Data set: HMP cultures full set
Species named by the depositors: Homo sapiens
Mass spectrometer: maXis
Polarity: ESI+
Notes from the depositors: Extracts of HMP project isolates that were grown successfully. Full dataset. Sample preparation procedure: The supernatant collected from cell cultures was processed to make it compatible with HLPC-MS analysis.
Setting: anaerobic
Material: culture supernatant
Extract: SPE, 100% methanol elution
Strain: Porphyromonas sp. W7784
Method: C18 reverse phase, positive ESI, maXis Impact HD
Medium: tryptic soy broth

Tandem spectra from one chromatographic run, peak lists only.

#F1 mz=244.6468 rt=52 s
226.1545 , 21;
217.1341 , 100;
213.1144 , 20;
147.1155 , 30;
130.0828 , 40;
130.0692 , 20;
129.1026 , 23;
120.0823 , 84;
115.0886 , 24;
84.0789 , 55

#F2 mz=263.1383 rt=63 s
263.1402 , 79;
246.0944 , 9;
245.0909 , 100;
203.0802 , 32;
175.0856 , 24;
157.0725 , 5;
147.0926 , 5;
130.0660 , 6;
91.0538 , 33;
86.0982 , 10

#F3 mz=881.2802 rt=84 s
576.1648 , 11;
575.1555 , 20;
362.0503 , 12;
361.0470 , 59;
334.0558 , 16;
333.0527 , 100;
331.0568 , 12;
315.0417 , 12;
261.1215 , 7;
209.0017 , 9

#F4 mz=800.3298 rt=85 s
411.1565 , 8;
410.6564 , 28;
410.1550 , 72;
363.0881 , 5;
335.0898 , 16;
317.0789 , 9;
283.1054 , 7;
281.0986 , 7;
280.0963 , 100;
261.1227 , 10

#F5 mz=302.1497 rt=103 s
302.1513 , 100;
205.0953 , 34;
188.0690 , 18;
185.1292 , 6;
157.1316 , 10;
146.0564 , 11;
120.0066 , 5;
116.0676 , 5;
101.0733 , 5;
86.0973 , 13

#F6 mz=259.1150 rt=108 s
259.1140 , 100;
202.9650 , 9;
189.0750 , 10;
136.0743 , 17;
131.0032 , 10;
130.0857 , 12;
129.1044 , 14;
120.0783 , 29;
119.0468 , 9;
91.0428 , 12

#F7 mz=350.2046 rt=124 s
350.2057 , 100;
340.2068 , 6;
320.1947 , 6;
305.1005 , 18;
287.0850 , 5;
253.1587 , 20;
205.0700 , 5;
138.0519 , 5;
128.0507 , 6;
104.0570 , 5

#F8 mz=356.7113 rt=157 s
240.1484 , 23;
230.1554 , 16;
229.1546 , 100;
199.1802 , 27;
169.1027 , 19;
155.1056 , 33;
153.1008 , 30;
152.0799 , 11;
144.1008 , 10;
86.0967 , 11

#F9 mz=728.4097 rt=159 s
728.4093 , 100;
725.4075 , 21;
615.3247 , 6;
481.2838 , 6;
455.2391 , 6;
337.2231 , 7;
229.1558 , 14;
217.1323 , 6;
183.1479 , 10;
155.0811 , 14

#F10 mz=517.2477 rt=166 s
306.1374 , 3;
305.1304 , 10;
277.1355 , 8;
229.1547 , 4;
214.1253 , 10;
213.1225 , 100;
158.0625 , 3;
146.0960 , 5;
130.0670 , 14;
116.0699 , 3

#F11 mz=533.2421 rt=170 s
418.1784 , 4;
326.2115 , 4;
321.1261 , 12;
293.1302 , 9;
229.1545 , 7;
214.1267 , 14;
213.1228 , 100;
146.0625 , 23;
144.0448 , 4;
116.0699 , 9

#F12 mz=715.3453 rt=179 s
642.3266 , 30;
473.2750 , 27;
414.1817 , 24;
388.2062 , 29;
387.2025 , 100;
274.1180 , 79;
267.1130 , 28;
229.1550 , 83;
228.1124 , 32;
170.0593 , 57
